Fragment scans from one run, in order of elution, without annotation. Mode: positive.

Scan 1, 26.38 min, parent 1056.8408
mz	RelativeIntensity
1049.2413	11.3
1038.9702	42.7
1038.2018	46.8
1020.7792	15.7
1013.9452	16.2
1010.9335	18.4
997.7748	100.0
996.9616	82.4
995.9062	49.6
988.8348	72.9
974.7967	47.6
965.9382	11.8
940.8650	11.4
937.8560	18.7
921.8802	14.6
915.8477	40.3
912.7076	16.5
911.0627	14.5
882.9171	12.3
873.8104	11.8
871.7556	11.5
820.7088	19.5
804.7443	32.4
803.6473	11.4
802.8455	10.4
792.6672	77.7
776.7308	26.7
756.5228	14.9
746.6170	10.7
742.0723	24.2
730.6904	17.7
712.6881	11.5
593.2904	11.6
504.3026	30.3
355.1164	11.8
269.2742	10.6

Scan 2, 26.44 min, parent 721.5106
mz	RelativeIntensity
704.7567	17.9
703.8380	35.0
702.9044	34.8
699.5967	7.5
687.3322	9.1
679.6091	11.1
676.8152	7.9
675.6772	13.8
663.5349	31.1
661.5219	8.3
660.1842	21.2
639.6298	22.1
638.8597	15.2
636.4612	20.9
623.4116	8.1
608.4885	7.4
601.2473	11.0
597.6368	18.7
595.4514	10.5
581.5753	22.7
580.7741	9.9
579.5724	16.8
577.5668	11.3
574.7560	7.6
536.3765	8.7
506.4819	7.7
453.3929	10.6
437.1732	10.1
397.3406	51.3
373.2688	9.9
364.3729	8.8
357.3986	8.2
338.3660	19.0
185.1586	14.8
184.0623	100.0
163.1980	11.9

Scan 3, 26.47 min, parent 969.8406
mz	RelativeIntensity
969.8439	100.0
953.3062	1.9
952.1478	7.5
951.1421	3.2
913.9658	1.7
911.7809	12.3
910.7092	2.7
909.7323	14.5
887.7414	4.6
845.7637	2.9
827.6210	1.9
717.4622	2.9
713.5191	7.3
685.4952	85.4
650.6333	1.9
624.5341	3.6
623.5239	2.1
605.1155	1.7

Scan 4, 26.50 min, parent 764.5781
mz	RelativeIntensity
747.7062	10.6
746.6586	58.1
745.5834	20.2
728.5125	2.3
718.3762	2.5
707.5846	2.9
706.5851	2.9
704.7260	3.5
679.7422	3.4
640.6946	3.3
623.5800	5.8
577.6005	10.0
575.7431	4.2
551.7274	11.4
549.6102	23.2
547.5461	11.0
525.6478	2.2
523.5398	52.4
521.5619	26.1
519.4786	31.3
508.6951	5.4
507.5476	7.0
497.5733	20.8
496.1159	4.8
495.4730	100.0
493.5046	41.2
491.4214	25.9
467.4890	16.3
465.5103	14.6
439.2819	2.4
184.0707	2.9

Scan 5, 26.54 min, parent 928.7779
mz	RelativeIntensity
911.7601	15.8
910.7505	100.0
893.7772	4.0
870.8293	4.9
869.7159	4.1
868.7449	10.2
860.7220	2.4
846.6465	5.2
814.0012	2.4
796.6951	5.2
745.8267	6.9
718.5733	2.3
690.6184	25.9
672.6529	26.3
671.6193	10.0
654.7151	2.9
646.6680	8.0
645.6567	15.3
644.5978	17.9
643.6439	27.7
642.9448	2.9
628.6669	5.2
627.6545	13.5
618.5459	3.6
617.5750	7.9
616.6054	2.4
599.4546	2.3
589.5711	2.8
524.5539	4.3
496.3643	5.2
478.4905	12.2
405.4171	2.4
339.3682	5.9
324.3083	2.5
323.2681	10.8
295.1141	3.6

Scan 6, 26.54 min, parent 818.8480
mz	RelativeIntensity
605.6261	18.5
552.2673	60.5
551.6071	100.0
268.3126	40.8

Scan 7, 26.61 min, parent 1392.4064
mz	RelativeIntensity
1375.1329	100.0
1373.9315	21.9
1358.5480	16.7
1357.2908	5.8
1356.4525	9.7
1332.2581	30.8
1309.9542	29.0
1290.1986	13.5
1265.0984	4.6
1254.7920	25.4
1080.3856	12.1
1015.9125	6.0
1008.8375	4.2
874.7162	17.0
845.9014	8.7
669.7268	25.8
657.5435	4.7

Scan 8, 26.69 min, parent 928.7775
mz	RelativeIntensity
911.6579	27.0
910.6758	100.0
898.7230	6.1
870.6142	6.7
869.7286	16.2
868.6652	17.7
867.9355	5.2
745.8035	16.0
718.7681	9.5
692.5007	5.3
690.6522	11.3
676.2690	4.7
675.6036	9.2
672.7330	9.6
671.8280	6.8
664.4803	47.5
655.7728	11.5
646.5922	28.6
645.6252	38.0
644.6755	22.8
643.5649	41.1
627.5087	12.2
617.4631	9.9
615.6279	12.5
606.7021	5.8
589.7715	11.4
524.3752	4.5
523.4675	5.8
522.3472	5.4
504.4040	19.6
496.5128	7.7
478.3776	7.2
450.4495	7.9
422.2803	4.3
323.3811	6.0
295.0749	4.7

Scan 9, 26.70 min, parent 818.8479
mz	RelativeIntensity
605.6459	14.4
552.3607	33.0
551.7184	100.0
549.6166	2.3
547.5328	2.5

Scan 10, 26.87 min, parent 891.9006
mz	RelativeIntensity
606.3088	36.9
605.6859	78.5
341.6635	100.0
268.3130	4.8

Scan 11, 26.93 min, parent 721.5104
mz	RelativeIntensity
711.8704	9.7
704.8704	13.0
703.7281	100.0
702.8259	47.3
689.6602	8.7
685.8405	13.3
679.5062	11.6
663.5883	58.2
661.6512	8.4
660.8195	13.5
653.4019	17.0
652.5187	10.7
647.6536	11.8
639.6552	13.4
634.8074	10.9
623.6105	33.2
597.5735	33.5
595.4941	13.9
590.7064	8.4
581.6462	29.1
580.6346	28.8
579.4305	13.7
575.6099	8.7
557.4475	8.4
553.4143	11.3
465.5584	11.1
437.3857	11.1
405.3659	13.9
397.3676	28.0
382.4072	23.0
380.3961	8.3
364.3918	25.8
338.3862	19.9
209.0559	11.5
185.0619	8.8
184.1278	69.2

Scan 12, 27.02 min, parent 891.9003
mz	RelativeIntensity
891.9020	4.7
606.6046	2.2
605.6019	74.8
341.3546	100.0
338.3078	12.8
268.3017	6.1

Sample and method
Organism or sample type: Homo sapiens
Acquired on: LTQ Orbitrap Velos
Sample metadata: material: cells; time: 48 h; strain: HEK293T; treatment: viral protein orf9c plasmid
Project: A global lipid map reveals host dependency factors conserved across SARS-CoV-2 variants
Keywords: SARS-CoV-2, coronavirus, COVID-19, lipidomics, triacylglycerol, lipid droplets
